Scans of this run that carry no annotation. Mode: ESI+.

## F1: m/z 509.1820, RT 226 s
strong (>30%): 266.0907
medium (5-30%): 134.0356 437.8588
weak (<5%): 107.9603 121.0180 263.9950 304.6867 317.6591 319.9049 323.1986 326.7887 333.9794 334.7503 335.2005 335.6870 336.9937 337.3808 339.0789 381.7873 382.2103 382.3642 382.9332 384.9600 388.9326 393.2348 403.1510 405.9522 416.2156 418.9899 432.1986 439.3864 446.9513 447.9710 448.9412 479.2246 479.9972

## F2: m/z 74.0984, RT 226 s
strong (>30%): 40.9695 42.0360 46.0682 51.0714 51.9672 53.0149 53.9667 56.5574 56.7055 57.0372 57.8927 58.0286 58.5415 59.0134 59.8802 60.4471 60.9891 61.2858 61.5700 62.1392 63.1593 63.2799 63.5855 64.9646 65.5663 66.2383 66.9402 67.8447 68.9873 69.9372 70.3162

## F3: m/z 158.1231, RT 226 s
strong (>30%): 58.0650 98.0972 98.9774 102.0603 158.1261
medium (5-30%): 41.0387 42.0341 43.0488 44.0542 46.0653 54.9884 56.0534 57.0351 57.9387 67.0598 69.0761 70.0701 71.0713 71.9531 72.0819 74.0641 84.0842 85.0872 86.0961 97.0698 99.9754 112.1186 113.0625 116.1330
weak (<5%): 47.9607 114.9035 115.0105 116.9493 117.9896 124.1138 125.1147

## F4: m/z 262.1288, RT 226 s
strong (>30%): 54.9874 72.0807 98.9774 102.9738 130.0689 142.0341 144.0865 146.0704 159.0942 170.0672 188.0799
medium (5-30%): 42.0205 46.0673 55.9451 75.0592 76.0462 80.0562 99.9825 100.9813 105.0866 115.0512 118.0629 121.1274 132.0817 136.0800 158.1278 162.0969 173.9229 176.1410 176.8972 177.0393 188.8150 192.2271 199.0557 226.2222 227.0685

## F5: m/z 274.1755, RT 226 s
strong (>30%): 85.0289
medium (5-30%): 42.0223 56.9662 60.0827 70.0301 71.0511 72.0831 72.9711 98.9816 102.0901 102.9824 110.1364 110.9772 113.0147 121.9563 131.0420 138.9409 139.8618 144.1051 159.0605 162.1237 167.9861 169.9590 173.0639 181.0957 183.9475 196.0867 197.2200 197.9805 198.8258 199.2322 200.0146 208.0641 211.1058 224.2101 268.0306

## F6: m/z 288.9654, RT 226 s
strong (>30%): 55.9188 56.9566 58.0297 59.9020 73.0744 85.0263 99.9600 112.0576 112.9236 113.0536 118.0782 128.9861 146.9260 151.8557 154.9330 156.9319 157.8929 176.8112 178.8070 178.9781 182.0672 182.9919 186.9426 188.0799 190.0955 190.8830 193.9123 198.0873 198.9546 216.9530 226.9584 235.1957 258.9244 261.1045 278.7142 281.0088

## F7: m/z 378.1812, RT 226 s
strong (>30%): 67.9500 70.0701 71.0499 95.0766 98.9732 99.9726 135.0867 153.1069 154.9348 179.1060 200.9717 203.1352 214.9621 218.9822 233.1312 233.9817 236.0414 237.8130 250.1267 256.9698 266.0808 266.9917 268.8342 268.9725 269.0993 276.9526 278.7119 279.9144 280.7804 280.9075 283.1071 283.2135 287.0056 328.8258 340.7932 346.3181

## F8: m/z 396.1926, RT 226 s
strong (>30%): 81.9637 120.0826 379.3407
medium (5-30%): 59.0620 73.0648 102.0546 112.0516 130.0561 142.8174 150.1633 153.1678 197.9390 214.9641 221.1211 238.8132 259.1167 263.9668 264.2363 264.7963 265.9753 266.7919 267.1524 280.2931 290.0253 293.1739 293.8552 294.0673 295.1190 298.8001 298.9143 299.1087 331.6965 360.3502 366.9402 368.3954 373.4595

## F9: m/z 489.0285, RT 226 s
strong (>30%): 112.0516 113.0536 296.9688 338.9821 356.9780 368.9782 398.9956 428.9982
medium (5-30%): 57.9548 78.0942 96.9397 110.9653 167.1892 244.0957 245.1067 255.7457 257.1725 278.9630 286.9984 291.9191 292.1977 313.9370 324.0446 330.8396 344.9282 353.7908 360.9641 370.6538 376.4257 377.4243 390.9684 407.0816 410.9898 427.8928 439.0140 484.9472

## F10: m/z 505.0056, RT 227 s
strong (>30%): 354.9390 384.9506 444.9823
medium (5-30%): 114.0494 118.1545 120.0579 122.0666 129.1665 134.1198 212.9003 235.2087 237.1915 262.0796 282.9085 312.9343 313.3671 319.8889 324.9510 326.9579 338.9641 372.9626 374.0436 375.0799 376.4420 379.6774 386.9523 402.9664 404.9323 405.9001 414.9481 428.9924 444.6859 449.2734 462.9838 469.0271 487.3456

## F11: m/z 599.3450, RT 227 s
strong (>30%): 339.3057
medium (5-30%): 155.0135 265.2676 335.0889 340.3005 444.9527
weak (<5%): 95.0848 98.9830 129.0835 135.8309 193.8771 203.0691 207.9445 247.2368 278.9606 287.1317 310.3418 317.0674 318.7738 354.9417 372.9654 384.9451 387.1679 419.2793 427.3319 456.1089 456.7694 461.2920 478.9864 483.7966 498.9300 561.3281 562.3841 563.3376 573.7827 579.4996

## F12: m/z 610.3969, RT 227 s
strong (>30%): 184.0790 221.0939 281.0677 339.2953 355.0741
medium (5-30%): 147.0623 153.8853 170.1258 218.7535 225.8250 232.1559 265.2653 270.2024 301.3344 326.6581 340.3057 343.7546 344.7977 358.0197 365.6518 371.1085 388.4798 400.2682 400.9996 415.0598 416.2603 419.2649 489.0596 523.2013 532.9706 548.4833 563.2943 564.3221 569.6193 577.1575 593.2891

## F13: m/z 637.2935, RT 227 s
strong (>30%): 435.2354 457.2141 637.2932
medium (5-30%): 51.9014 112.0501 112.8982 183.8922 215.0878 221.0898 254.1547 260.2558 263.1044 269.2146 281.0654 304.3033 325.1739 334.9114 355.0714 361.4368 400.9940 404.8277 407.2489 429.8399 452.4784 456.2229 475.2107 484.1769 498.1957 503.2904 520.3154 533.9346 538.8397 539.4009 548.3353 598.4555 600.1035

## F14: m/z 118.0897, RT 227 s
strong (>30%): 58.0682
medium (5-30%): 59.0728 72.0843 91.0570 118.0919
weak (<5%): 40.9407 42.0378 42.9447 43.0488 44.0141 46.9972 55.0176 60.0794 63.9098 65.0405 65.9983 67.0011 69.0784 70.0301 70.9658 71.9733 76.9311 77.0705 82.9104 84.9576 87.0690 88.0145 90.0379 93.0458 93.8963 97.1072 97.9789 101.8659 105.0924 106.0686 108.0301

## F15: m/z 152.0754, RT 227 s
strong (>30%): 107.0769
medium (5-30%): 79.0584 92.0534 95.0629 106.0700 110.0361 134.0628 135.0393

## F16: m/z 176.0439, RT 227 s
strong (>30%): 58.9972 84.0468 86.0075 112.0248
medium (5-30%): 44.0505 45.0381 46.0510 46.9952 47.9529 56.0534 57.0319 58.0661 70.0666 71.0701 72.0879 81.0577 85.0042 86.9943 89.0260 98.0624 98.9886 100.0823 102.0446 105.0045 107.0536 118.0873 129.0723 130.0417 131.0131 131.8605 132.0494 144.0680 152.0775 163.0448 171.0215 176.0459

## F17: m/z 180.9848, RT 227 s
strong (>30%): 98.9774
medium (5-30%): 54.9863
weak (<5%): 71.9519

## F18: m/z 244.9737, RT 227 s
strong (>30%): 98.9788 112.0516 113.0565
medium (5-30%): 70.0666 80.0512 85.0133 102.0404 102.9695 142.0341 154.9418
weak (<5%): 54.9874 56.9640 112.9221 114.0359 116.0725

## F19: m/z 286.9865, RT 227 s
strong (>30%): 154.9400 196.9477 198.9645 214.9600
medium (5-30%): 98.9746 104.9858 112.9251 172.9475 216.9737 226.9647
weak (<5%): 45.0428 130.9375 134.1003 136.0701 138.9409 139.9748 147.9602 152.0706 180.9501 191.1355 191.9641 192.1979 194.0415 196.0848 197.7907 199.9728 200.1140 204.8775 207.7764 208.9448 209.7745 210.1879 211.8722 212.9742 257.0554 269.8167

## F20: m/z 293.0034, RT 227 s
strong (>30%): 135.0050 154.9348 160.9556 172.9475
medium (5-30%): 59.0587 75.8979 101.0618 127.0066 152.1399 175.9266 176.8355 177.0505 178.2231 181.0541 181.8265 182.9710 186.0406 187.8545 188.9482 189.0893 190.9549 191.9797 196.8215 196.9516 197.8184 198.9606 199.9311 200.1736 203.7967 204.9801 209.0647 210.0962 210.2205 211.8354 214.9641 242.7866

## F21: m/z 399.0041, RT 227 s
strong (>30%): 226.9626 256.9743 266.9595 308.9643 317.0023 338.9770
medium (5-30%): 129.0531 152.9192 158.9064 183.1516 194.9293 198.9685 206.8860 210.9894 211.1548 213.9824 214.9394 230.0771 236.9491 238.0038 238.9522 242.2942 244.9659 248.7550 248.9479 254.9484 268.0789 274.9822 278.9536 284.9616 285.9138 286.9841 312.9219 326.9808 340.9385 394.7763

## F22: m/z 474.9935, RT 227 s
strong (>30%): 256.9743 270.9213 342.9422 354.9549 384.9644 402.9664 414.9739
medium (5-30%): 50.0770 81.9548 96.0355 99.8743 115.8712 125.9177 136.9502 186.9195 197.0128 213.0357 216.0245 244.0759 244.9923 266.9618 282.9109 288.2211 288.9325 308.9742 314.9538 316.9848 327.2528 338.9951 340.9203 360.9507 369.9750 370.9759 391.3492 396.2157 421.1172

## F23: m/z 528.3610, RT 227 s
strong (>30%): 45.9186 52.0533 70.0666 104.1035 183.1440 211.1466 287.8967 310.2279 318.2020 342.9552 347.7057 354.9284 355.9830 375.4284 394.9327 395.9584 407.9327 414.9596 432.8345 437.0374 439.1495 483.4134 518.9410 528.3573
medium (5-30%): 384.9644 385.7644 387.1126 387.8651 391.0629 391.2130 393.2560 394.1093 397.3663 398.2716 398.4371 398.8636

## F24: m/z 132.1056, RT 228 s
strong (>30%): 40.0189 41.0379 44.0505 45.0467 45.9520 50.0005 54.0659 55.0114 57.0607 57.9634 58.9973 60.9102 61.9378 62.9317 63.9852 64.0954 67.9385 69.0715 70.0067 71.0702 71.9317 72.0736 74.0654 76.9583 84.0688 86.0923 90.8734 91.0088 92.0980 93.0594 95.9558 96.1045 96.8762 97.0450 98.9929 104.0449

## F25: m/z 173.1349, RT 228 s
strong (>30%): 42.0342 59.0620 69.0715 86.0975
medium (5-30%): 41.0406 44.0496 73.0685 127.1255
weak (<5%): 45.0344 71.0630

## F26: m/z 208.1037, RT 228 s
strong (>30%): 193.1540
medium (5-30%): 42.0278 45.0344 55.0573 57.0394 59.0620 59.9902 68.0521 69.0715 73.0637 76.0316 82.0567 85.0005 86.1014 88.0647 97.0616 98.9552 103.0096 106.0701 107.0843 113.0044 120.0796 122.0605 123.0734 126.0251 127.1303 132.0803 133.0366 142.0879 153.9500 154.9350 162.0953 165.1098 178.1351 190.1074 192.1513

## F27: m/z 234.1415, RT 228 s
strong (>30%): 45.0354 72.0832 83.0488 90.0567 102.9739 111.0439 130.0547 148.1160 150.1376 155.0767 159.1015 173.0901 191.1649 207.8820 208.1759
medium (5-30%): 55.0573 56.0429 58.0672 59.0523 89.0672 100.0782 101.0647 104.9830 105.9660 113.0044 123.0578 128.0240 130.9408 131.9689 138.0925 145.0820 147.0642 161.0806 177.1424 178.1239 188.8905

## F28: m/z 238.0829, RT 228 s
strong (>30%): 42.9752 46.0654 56.0524 57.0543 59.0480 61.0123 70.0114 74.0243 84.0379 85.0536 87.0246 88.0409 93.0730 95.0630 96.0453 100.0346 101.0548 102.0916 104.0606 105.0709 109.0522 111.9566 112.0785 114.0571 125.0787 126.0614 135.0738 136.0572 138.0265 144.0648 152.9020 165.0466 182.1414 188.8596 190.0706 196.9243

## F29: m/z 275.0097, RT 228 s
strong (>30%): 70.0678 98.9804 116.0756 184.9479
medium (5-30%): 40.9632 42.9420 56.0503 61.0112 68.9757 74.9886 76.0034 85.0186 102.9639 104.0578 107.0494 108.0507 108.9744 130.8894 132.9863 136.0687 140.9243 155.0400 156.0197 156.8177 156.9620 163.0791 163.9705 168.9549 179.1175 183.0263 186.1807 202.9652 211.2041 212.0546 227.1026 256.9746

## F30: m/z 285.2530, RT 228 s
strong (>30%): 45.0174 50.9320 57.0734 58.9390 71.0133 80.0299 98.9790 119.9103 129.1331 136.0621 137.0310 140.1480 142.0544 143.8119 156.9497 158.9703 184.9498 185.8204 185.9239 188.2170 204.1101 210.1352 215.9174 216.2541 218.0995 220.8226 226.0069 229.1680 235.8409 240.1663 247.8451 251.7210 259.7191 267.0839 268.0908 279.0877

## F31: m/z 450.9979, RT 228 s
strong (>30%): 72.0903 118.9197 150.1497 158.1757 175.0983 209.0243 209.1747 213.1037 236.9451 241.1582 276.1584 285.3085 290.1645 291.0988 291.2619 291.9051 292.1765 295.0904 295.7474 301.0226 308.9721 318.8871 327.7390 329.8081 335.7198 336.4077 351.3451 364.9297 372.9034 376.3225 383.2737 390.9856 418.0577 420.0975 424.7971 430.7237

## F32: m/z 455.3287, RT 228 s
strong (>30%): 134.0516 294.2918
medium (5-30%): 50.9691 56.9652 74.0279 81.0705 116.0423 173.0605 191.0717 199.0124 256.9813 265.2656 270.2651 278.0064 280.0112 292.0900 293.2248 310.1466 322.3018 333.2627 334.7292 342.9608 343.0649 347.0644 352.3679 360.7216 371.9379 379.0510 379.3028 394.0735 395.0058 404.4154 414.0388 415.3524 420.1263 432.2300

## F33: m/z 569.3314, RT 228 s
strong (>30%): 43.0554 112.9939 129.1587 134.0467 162.8351 164.1433 173.8100 184.0735 191.0794 195.9119 201.0059 205.9574 211.2061 213.9559 242.9972 268.3071 283.1760 289.2029 294.2942 321.7268 322.2867 327.2990 327.9222 345.0800 349.9740 353.8494 395.2237 398.2245 408.9727 431.8269 482.5399 495.2271 507.9902 512.4885 517.5339 520.4731

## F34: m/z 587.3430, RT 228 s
strong (>30%): 48.0688 146.8445 159.9357 167.9772 201.1214 211.9829 220.9104 224.2483 236.0568 256.8282 257.0016 261.0798 297.1242 298.8734 314.8669 322.8723 327.2761 330.3137 340.0676 341.3127 350.2054 353.9948 382.9216 394.9388 436.9469 437.7052 443.4663 450.7587 456.6979 466.2317 466.9603 484.9633 488.4544 491.3628 512.0240 517.1472

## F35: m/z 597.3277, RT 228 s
strong (>30%): 40.9165 44.9467 57.0702 83.0693 102.1357 117.8509 121.8820 128.9288 155.0102 165.9560 169.0974 229.0978 245.2743 263.2484 276.0883 279.0901 291.9074 294.8224 297.7689 302.0084 323.7870 327.3040 337.2924 345.7095 380.3710 387.8849 411.0729 447.7918 454.6759 468.7660 473.0692 477.0113 477.3828 478.9593 500.1934 538.0186

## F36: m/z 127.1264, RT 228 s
strong (>30%): 43.0295 68.0498 85.0808 112.0176
medium (5-30%): 41.0415 41.9431 43.9377 46.0721 49.9757 51.9440 52.9669 54.0019 54.8926 55.9094 57.0458 58.8969 59.0491 60.0120 60.9442 62.0695 63.9942 67.0426 71.9567 72.9040 73.0289 85.8799 85.9958 86.9957 88.1240 91.9767 92.9022 94.0940 95.8938 97.0423 101.9483 110.0775

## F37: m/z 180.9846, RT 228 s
strong (>30%): 98.9790
medium (5-30%): 54.9864
weak (<5%): 71.9544

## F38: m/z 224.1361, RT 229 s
strong (>30%): 67.9559 68.9967 80.0349 98.9748 99.9812 100.9856 107.9674 110.0863 111.8986 119.0393 121.9022 122.0683 126.9466 132.0835 136.0752 142.0376 147.8253 149.0273 159.0784 166.0592 176.0871 177.0807 180.1082 199.9830 206.1309 208.0461 224.1367
medium (5-30%): 148.1194 150.0292 152.8829 153.9255 158.0008 161.9307 163.0899 164.0335 164.8769

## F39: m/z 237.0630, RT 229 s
strong (>30%): 84.0482 125.0740
medium (5-30%): 45.9377 56.0492 63.0198 80.0500 83.0142 97.0769 98.9804 103.0567 107.0654 108.0536 120.1058 126.0267 138.0677 140.9644 149.0959 158.0838 180.8974 225.8949
weak (<5%): 42.0060 161.0966 162.8566 164.0407 167.0804 169.7999 171.8443 174.0677 176.0759 178.1708 179.1588 179.9026 180.2195 187.0024 190.2023 191.1824

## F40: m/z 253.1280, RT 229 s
strong (>30%): 60.0468 120.0889 128.9878 129.9922
medium (5-30%): 56.9641 80.9920 98.9776 100.9969 105.0752 106.0325 112.0666 113.0119 118.0798 121.0611 124.1124 125.0818 131.0615 135.0672 137.0294 144.0850 152.0898 153.0411 154.0354 154.9805 162.0577 166.0973 175.1262 175.9846 179.0479 191.1008 223.9664 224.9834 227.2064 229.0553 235.1529 237.0943

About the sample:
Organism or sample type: Homo sapiens
Instrument: ABI Sciex 6600 TripleTOF
Preparation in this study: Cells extracted with acetonitrile:methanol:water 2:2:1 with labeled internal standards, homogenized, sonicated, dried, reconstituted in 50% acetonitrile; HILIC (BEH Amide) UPLC with TripleTOF 6600 IDA, positive mode.
Genotype: wild type
Strain: MCF-7
Material: breast cancer cells
This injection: chromatography: Reversed phase; ACQUITY UPLC BEH Amide (100 x 2.1mm,1.7um)
Dataset: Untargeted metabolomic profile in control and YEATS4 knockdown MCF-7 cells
